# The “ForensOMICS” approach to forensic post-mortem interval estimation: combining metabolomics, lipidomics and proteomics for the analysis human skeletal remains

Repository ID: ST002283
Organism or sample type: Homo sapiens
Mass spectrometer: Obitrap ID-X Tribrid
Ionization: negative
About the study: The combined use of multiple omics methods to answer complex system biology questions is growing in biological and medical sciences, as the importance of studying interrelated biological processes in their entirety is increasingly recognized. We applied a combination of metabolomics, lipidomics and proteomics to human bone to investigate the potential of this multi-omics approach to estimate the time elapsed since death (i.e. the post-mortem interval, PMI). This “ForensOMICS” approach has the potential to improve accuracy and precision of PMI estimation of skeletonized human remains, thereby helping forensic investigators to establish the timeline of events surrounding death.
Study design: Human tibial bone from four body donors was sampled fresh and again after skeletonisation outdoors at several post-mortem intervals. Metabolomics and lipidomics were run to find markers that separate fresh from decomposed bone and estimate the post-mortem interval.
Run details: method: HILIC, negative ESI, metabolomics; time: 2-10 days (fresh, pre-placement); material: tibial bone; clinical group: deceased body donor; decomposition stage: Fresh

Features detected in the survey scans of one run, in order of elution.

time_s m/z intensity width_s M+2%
125 482.292 7.1e4 11 -
125 737.482 7.0e4 12 -
125 431.315 6.7e4 8 -
125 743.601 6.4e4 13 -
125 743.491 6.3e4 17 -
125 701.555 4.7e4 10 -
125 557.333 4.6e4 5 -
125 579.008 3.9e4 6 -
125 765.587 3.6e4 9 -
126 629.515 1.6e5 14 -
126 627.500 1.3e5 15 -
126 407.255 9.5e4 7 37
126 642.004 8.2e4 5 -
126 509.287 5.5e4 5 -
126 553.125 5.3e4 7 -
126 520.302 4.8e4 6 -
126 354.217 4.5e4 12 -
126 477.320 3.5e4 15 -
127 1066.993 5.8e4 6 -
127 653.424 5.2e4 19 -
127 614.110 3.8e4 5 -
127 554.375 5.3e4 10 -
127 439.304 4.9e4 9 -
127 738.484 3.9e4 18 -
127 744.604 3.5e4 14 -
128 725.481 1.8e5 15 -
128 664.417 7.4e4 7 -
128 630.519 6.8e4 11 -
128 559.383 6.6e4 8 -
128 545.367 3.5e4 7 -
128 395.262 9.9e4 11 -
128 467.300 6.6e4 8 -
128 613.110 6.5e4 7 -
128 360.310 5.3e4 6 -
128 543.352 4.1e4 12 -
128 369.263 4.1e4 8 -
128 649.086 3.6e4 7 -
129 569.367 4.7e4 14 -
130 665.006 1.7e5 5 -
130 667.440 1.1e5 17 -
130 662.990 8.9e4 5 -
130 656.066 4.5e4 8 -
130 433.100 4.0e4 6 -
130 697.991 3.9e4 7 -
130 537.112 3.8e4 5 -
130 387.095 3.5e4 6 -
130 579.388 1.8e5 7 -
130 415.316 1.7e5 5 -
130 616.985 1.3e5 6 -
130 529.372 1.1e5 12 -
130 751.497 9.2e4 15 -
130 726.484 8.2e4 13 -
130 713.478 6.3e4 27 -
130 613.393 5.8e4 10 -
130 495.047 5.6e4 8 -
130 375.041 5.4e4 5 -
130 676.105 5.1e4 7 39
130 773.092 3.9e4 8 -
130 727.102 3.6e4 9 -
130 416.336 3.6e4 5 -
131 588.328 1.6e5 6 -
131 583.117 1.3e5 5 33
131 417.239 1.2e5 5 -
131 571.382 8.5e4 11 -
131 585.398 7.3e4 9 -
131 447.310 7.3e4 6 -
131 606.300 6.3e4 5 -
131 726.384 4.5e4 25 -
131 600.107 4.0e4 6 -
131 639.409 4.0e4 15 -
131 595.383 3.8e4 15 -
131 420.049 9.7e4 9 -
131 655.066 5.5e4 10 -
131 649.011 5.4e4 4 -
131 405.184 4.3e4 6 -
131 742.476 4.1e4 20 -
131 526.865 4.1e4 16 -
131 651.472 3.9e4 5 -
131 583.382 3.5e4 10 -
132 500.276 1.4e5 6 -
132 395.242 5.8e4 5 -
132 745.506 4.7e4 5 -
132 685.450 4.7e4 15 -
132 515.356 4.4e4 9 -
132 393.247 4.3e4 5 -
132 746.505 4.1e4 9 -
132 707.390 3.9e4 5 -
132 747.467 3.5e4 8 -
132 597.398 8.6e4 10 -
132 693.455 6.9e4 32 -
132 421.046 6.3e4 8 -
132 542.376 5.7e4 8 -
132 712.469 5.2e4 24 -
133 599.413 4.6e4 11 -
134 465.320 1.3e5 9 -
134 375.165 6.8e4 5 -
134 700.303 5.7e4 5 -
134 567.388 2.0e5 7 -
134 729.512 1.7e5 8 13
134 727.497 1.6e5 16 -
134 730.997 1.4e5 6 -
134 430.352 1.3e5 14 -
134 711.466 1.1e5 16 -
134 632.316 9.6e4 6 -
134 357.299 9.2e4 9 -
134 559.344 7.8e4 35 -
134 627.408 5.7e4 8 -
134 753.511 4.9e4 29 -
134 666.981 4.5e4 7 -
134 587.378 3.9e4 9 -
134 510.879 3.8e4 22 -
135 483.330 1.8e5 8 -
135 715.002 1.5e5 5 -
135 429.284 1.2e5 6 -
135 744.490 4.3e4 9 -
135 526.313 1.3e5 7 -
135 476.276 1.2e5 5 -
135 473.307 8.9e4 7 -
135 445.258 8.5e4 29 -
135 543.387 7.4e4 5 -
135 409.276 4.3e4 8 -
135 752.500 3.8e4 15 -
136 455.299 1.5e5 6 -
136 411.310 1.3e5 7 -
136 641.424 1.2e5 6 -
136 495.330 6.1e4 13 -
136 627.143 5.9e4 6 -
136 636.385 5.3e4 5 -
136 458.877 4.2e4 22 -
136 730.327 3.6e4 13 -
137 569.403 1.1e5 8 -
137 428.315 4.3e4 5 -
137 552.328 5.4e4 6 -
137 590.344 5.0e4 7 -
137 509.332 4.5e4 4 -
138 432.367 6.4e4 8 -
138 466.301 4.7e4 10 -
138 576.365 4.3e4 5 -
138 560.346 4.1e4 13 -
138 865.600 1.2e5 9 -
138 881.595 6.8e4 7 -
138 739.497 5.0e4 25 -
138 869.595 4.1e4 19 -
138 353.268 3.9e4 6 -
139 388.341 1.8e5 5 -
139 437.325 1.0e5 8 -
139 522.318 9.4e4 6 -
139 687.128 6.3e4 8 48
139 511.303 4.8e4 5 -
139 517.298 4.6e4 17 -
140 907.611 4.0e4 10 -
140 631.531 4.0e4 8 -
140 497.091 4.0e4 5 -
140 665.353 3.9e4 7 -
140 507.119 1.3e5 5 32
140 707.471 1.3e5 19 -
140 524.297 9.6e4 10 -
140 891.616 8.6e4 9 -
140 463.341 5.8e4 8 -
140 871.610 4.4e4 9 -
140 909.626 4.4e4 16 -
141 441.320 6.3e4 9 -
141 659.505 5.8e4 5 -
141 772.374 4.9e4 15 -
141 613.429 4.3e4 7 -
141 444.331 8.0e4 6 -
141 450.260 6.5e4 5 -
142 509.348 8.7e4 22 -
142 733.487 4.7e4 13 -
143 653.403 1.4e5 5 -
143 457.315 1.1e5 7 -
143 394.331 7.9e4 6 -
143 691.437 6.3e4 6 -
143 883.610 5.8e4 11 -
143 718.415 5.0e4 6 -
143 948.250 4.6e4 6 -
143 484.308 4.4e4 8 -
143 802.248 3.7e4 4 -
143 897.627 3.6e4 9 -
144 733.134 1.9e5 6 48
144 812.277 1.6e5 7 -
144 853.601 1.3e5 10 -
144 691.396 1.0e5 6 39
144 670.286 9.7e4 6 -
144 421.297 9.3e4 29 -
144 666.274 8.4e4 7 -
144 880.264 8.1e4 6 -
144 841.600 8.1e4 7 -
144 692.446 6.7e4 5 -
144 750.246 5.2e4 7 -
144 874.246 3.9e4 6 -
144 470.347 1.9e5 5 -
144 592.291 1.6e5 6 -
144 530.300 1.5e5 6 34
144 660.279 9.2e4 7 -
144 1103.646 8.1e4 5 -
144 682.259 7.5e4 8 -
144 806.260 6.4e4 6 -
144 1171.633 5.2e4 5 -
144 734.261 4.7e4 8 -
